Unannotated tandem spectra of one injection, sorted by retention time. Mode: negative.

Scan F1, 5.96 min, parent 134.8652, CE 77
peakList <- data.frame(mz = c(44.089, 57.370, 62.747, 63.616, 66.853, 121.373, 134.866),
  rel_int = c(20, 17, 17, 18, 17, 19, 1000))

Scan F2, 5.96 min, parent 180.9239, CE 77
peakList <- data.frame(mz = c(41.015, 77.922, 81.907, 83.025, 133.940, 180.924),
  rel_int = c(186, 168, 140, 1000, 143, 172))

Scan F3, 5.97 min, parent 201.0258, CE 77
peakList <- data.frame(mz = c(59.014, 157.037, 201.026),
  rel_int = c(1000, 65, 57))

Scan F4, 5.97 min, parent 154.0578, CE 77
peakList <- data.frame(mz = c(48.000),
  rel_int = c(1000))

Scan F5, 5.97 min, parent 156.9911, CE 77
peakList <- data.frame(mz = c(59.014, 82.969, 108.008, 112.923),
  rel_int = c(1000, 65, 71, 68))

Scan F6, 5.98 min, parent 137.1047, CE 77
peakList <- data.frame(mz = c(88.080, 93.035, 137.105),
  rel_int = c(6, 7, 1000))

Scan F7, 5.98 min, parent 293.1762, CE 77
peakList <- data.frame(mz = c(71.014, 106.088, 177.092, 192.116, 193.161, 220.147, 221.155, 231.087, 236.106),
  rel_int = c(48, 27, 35, 97, 93, 537, 1000, 29, 591))

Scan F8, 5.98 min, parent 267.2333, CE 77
peakList <- data.frame(mz = c(59.923, 267.233),
  rel_int = c(44, 1000))

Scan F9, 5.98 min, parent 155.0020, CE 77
peakList <- data.frame(mz = c(51.351, 69.044, 86.700),
  rel_int = c(923, 927, 1000))

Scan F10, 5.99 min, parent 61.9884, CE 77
peakList <- data.frame(mz = c(45.994, 61.988),
  rel_int = c(64, 1000))

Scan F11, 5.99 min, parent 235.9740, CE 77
peakList <- data.frame(mz = c(59.014, 154.058, 192.117),
  rel_int = c(1000, 111, 121))

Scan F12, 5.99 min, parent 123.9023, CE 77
peakList <- data.frame(mz = c(54.237, 54.414, 73.703, 84.327, 98.331, 121.636, 123.902),
  rel_int = c(67, 61, 54, 59, 62, 59, 1000))

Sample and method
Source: Escherichia coli
Mass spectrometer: Thermo Orbitrap Exploris 240
Sample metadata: treatment: untreated growth control; strain: clinical isolate; time: 4 h; material: bacterial cell pellet
Data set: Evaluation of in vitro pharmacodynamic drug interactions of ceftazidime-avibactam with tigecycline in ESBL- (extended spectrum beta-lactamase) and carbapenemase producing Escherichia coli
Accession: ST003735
